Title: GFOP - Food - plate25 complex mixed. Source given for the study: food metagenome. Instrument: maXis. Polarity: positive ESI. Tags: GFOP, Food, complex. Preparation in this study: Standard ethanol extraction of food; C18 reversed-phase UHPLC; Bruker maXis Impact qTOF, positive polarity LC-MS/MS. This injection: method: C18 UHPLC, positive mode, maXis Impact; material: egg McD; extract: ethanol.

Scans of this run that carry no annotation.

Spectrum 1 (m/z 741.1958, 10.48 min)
[299.0597,100]
[359.0281,54]
[239.0934,38]
[281.0499,31]
[149.0427,30]
[225.0419,30]
[167.0541,29]
[300.0605,24]
[355.0677,24]
[429.0886,22]
[344.9745,20]
[415.0392,20]
[360.0291,15]
[147.0647,14]
[285.0066,14]
[301.0587,13]
[341.0141,13]
[240.0943,10]
[184.0720,9]
[416.0368,9]
[361.0258,8]
[222.0868,8]
[599.5008,8]
[503.1077,8]
[221.0855,7]
[226.0450,7]
[150.0442,7]
[223.0591,7]

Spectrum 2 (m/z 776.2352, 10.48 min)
[184.0719,100]
[355.0680,69]
[299.0601,31]
[223.0621,21]
[359.0263,21]
[371.1012,19]
[357.0662,17]
[356.0682,15]
[195.0008,14]
[281.0533,12]
[285.0106,11]
[297.0818,10]
[429.0906,9]
[372.0981,8]
[225.0411,8]
[360.0295,8]
[167.0540,7]
[431.0853,6]
[224.0599,6]
[149.0416,6]
[341.0190,6]
[373.0889,6]
[300.0574,6]
[185.0750,6]
[287.0098,5]
[430.0937,5]

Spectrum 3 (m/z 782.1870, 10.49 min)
[184.0721,100]
[782.1921,21]
[357.0679,6]
[355.0734,5]

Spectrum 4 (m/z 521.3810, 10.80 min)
[521.3829,100]
[347.1761,39]

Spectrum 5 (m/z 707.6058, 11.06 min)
[707.6058,100]
[705.5864,6]

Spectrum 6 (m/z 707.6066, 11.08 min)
[707.6052,100]
[705.5939,15]

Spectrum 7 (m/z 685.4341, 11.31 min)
[685.4380,100]
[683.3547,5]
[629.3716,5]

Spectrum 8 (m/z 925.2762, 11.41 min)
[355.0689,100]
[371.0998,48]
[356.0703,39]
[299.0605,37]
[429.0874,36]
[359.0280,35]
[223.0614,28]
[357.0665,23]
[372.0984,17]
[360.0269,13]
[445.1170,13]
[430.0893,12]
[431.0847,11]
[285.0080,11]
[373.0952,11]
[281.0501,10]
[300.0639,8]
[341.0193,8]
[297.0803,8]
[446.1232,8]
[415.0346,7]
[225.0404,7]
[361.0273,7]
[239.0917,7]
[301.0565,6]
[149.0416,6]
[358.0655,6]
[447.1186,6]

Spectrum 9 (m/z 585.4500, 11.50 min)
[585.4505,100]
[558.0141,6]

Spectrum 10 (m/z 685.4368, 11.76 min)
[685.4363,100]

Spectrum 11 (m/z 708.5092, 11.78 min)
[551.3289,100]
[663.4516,96]
[607.3929,93]
[495.2650,80]
[608.3959,51]
[664.4584,44]
[552.3334,35]
[496.2697,19]
[439.1999,15]
[609.3962,9]
[553.3365,7]
[665.4594,6]
[440.2049,5]
[497.2711,5]
[705.5168,3]

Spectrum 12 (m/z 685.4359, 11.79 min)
[685.4363,100]

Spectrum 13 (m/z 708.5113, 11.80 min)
[551.3267,100]
[607.3917,97]
[495.2650,90]
[663.4535,78]
[664.4560,39]
[608.3969,35]
[552.3298,34]
[496.2683,30]
[439.2057,23]
[665.4668,11]
[609.3980,11]
[553.3373,5]
[554.3419,5]
[497.2715,4]
[687.4814,4]

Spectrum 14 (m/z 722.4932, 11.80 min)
[685.4366,100]
[686.4403,24]
[551.3287,13]
[607.3911,11]
[495.2646,10]
[663.4525,8]
[608.3939,5]
[552.3327,4]
[496.2678,4]
[664.4572,4]

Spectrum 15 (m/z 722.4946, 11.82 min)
[685.4362,100]
[686.4415,24]
[551.3268,12]
[607.3925,11]
[495.2668,9]
[663.4541,8]
[552.3303,4]
[608.3913,4]
[664.4584,4]

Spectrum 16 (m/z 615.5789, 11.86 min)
[615.5807,100]

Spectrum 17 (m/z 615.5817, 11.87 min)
[615.5803,100]
[615.4485,2]

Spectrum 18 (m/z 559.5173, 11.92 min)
[559.5159,100]
[558.5425,3]
[559.4253,2]
[559.3824,2]

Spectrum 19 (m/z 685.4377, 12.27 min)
[685.4364,100]
[685.6383,6]

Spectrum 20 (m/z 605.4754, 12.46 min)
[605.4756,100]
[495.4421,11]
[327.2524,9]
[349.2321,6]
[383.3156,6]
[517.4214,5]
[355.2813,5]
[405.3038,3]
[299.2180,3]
[496.4424,3]
[183.1699,2]
[603.4493,2]
[377.2711,2]
[350.2323,2]
[497.4536,2]
[356.2848,2]

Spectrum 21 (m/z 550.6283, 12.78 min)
[550.6293,100]
[298.3476,2]

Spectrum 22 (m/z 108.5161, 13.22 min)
[57.9370,100]
[99.9475,68]
[97.0099,53]
[88.0046,52]
[101.9500,30]
[106.0161,27]
[73.9296,23]
[102.9572,18]
